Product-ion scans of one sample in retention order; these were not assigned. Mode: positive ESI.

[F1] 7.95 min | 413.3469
peak_mz = [413.345, 411.356, 411.315, 396.376, 395.337, 385.349, 275.270, 177.168, 173.139, 95.089]
abundance = [100, 26, 43, 29, 29, 28, 22, 34, 35, 22]

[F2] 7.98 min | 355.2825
peak_mz = [355.285, 353.276, 353.158, 349.307, 331.301, 313.269, 252.268, 229.148, 222.045, 124.118]
abundance = [100, 18, 19, 19, 54, 19, 14, 13, 18, 15]

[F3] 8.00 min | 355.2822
peak_mz = [355.280, 353.287, 349.317, 333.307, 332.311, 331.297, 281.147, 254.253, 117.072, 99.060]
abundance = [100, 19, 15, 16, 17, 15, 13, 12, 15, 18]

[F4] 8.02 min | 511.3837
peak_mz = [511.385, 509.378, 451.356, 263.204, 249.190, 203.184, 191.181, 189.165, 175.140, 167.104]
abundance = [67, 60, 60, 44, 33, 92, 48, 100, 34, 42]

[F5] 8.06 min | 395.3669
peak_mz = [395.370, 393.369, 393.273, 263.220, 215.177, 213.168, 145.103, 121.097, 111.112, 81.071]
abundance = [100, 11, 16, 8, 9, 9, 12, 7, 11, 13]

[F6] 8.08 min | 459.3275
peak_mz = [457.368, 441.367, 440.367, 439.359, 439.264, 412.359, 411.378, 411.347, 301.216, 243.198]
abundance = [100, 12, 38, 63, 13, 14, 13, 15, 12, 12]

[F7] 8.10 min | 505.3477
peak_mz = [505.351, 503.377, 503.337, 481.359, 464.351, 463.343, 347.198, 227.141, 223.136, 195.146]
abundance = [100, 5, 14, 10, 6, 18, 5, 6, 6, 6]

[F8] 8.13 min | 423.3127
peak_mz = [421.343, 271.244, 245.228, 217.198, 205.196, 205.160, 203.184, 191.175, 177.166, 173.130]
abundance = [100, 25, 55, 48, 33, 30, 44, 41, 39, 45]

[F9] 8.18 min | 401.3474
peak_mz = [399.351, 399.307, 383.329, 383.235, 381.354, 367.313, 341.260, 339.302, 135.115, 127.085]
abundance = [55, 100, 35, 35, 43, 29, 31, 28, 30, 30]

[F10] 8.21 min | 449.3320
peak_mz = [449.329, 447.389, 447.335, 433.360, 416.362, 336.342, 291.200, 286.229, 125.123, 125.051]
abundance = [100, 13, 24, 13, 11, 9, 10, 8, 8, 8]

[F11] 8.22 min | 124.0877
peak_mz = [124.088, 124.058]
abundance = [100, 11]

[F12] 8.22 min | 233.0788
peak_mz = [233.079, 191.007, 130.919]
abundance = [100, 4, 2]

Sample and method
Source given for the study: environmental samples
Mass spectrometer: maXis
Study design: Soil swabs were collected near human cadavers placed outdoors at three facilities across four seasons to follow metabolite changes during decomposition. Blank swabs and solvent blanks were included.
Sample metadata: method: reverse phase C18, positive ESI, maXis II; material: soil swab near human cadaver; treatment: cadaver decomposition; setting: semi-arid steppe facility
Study: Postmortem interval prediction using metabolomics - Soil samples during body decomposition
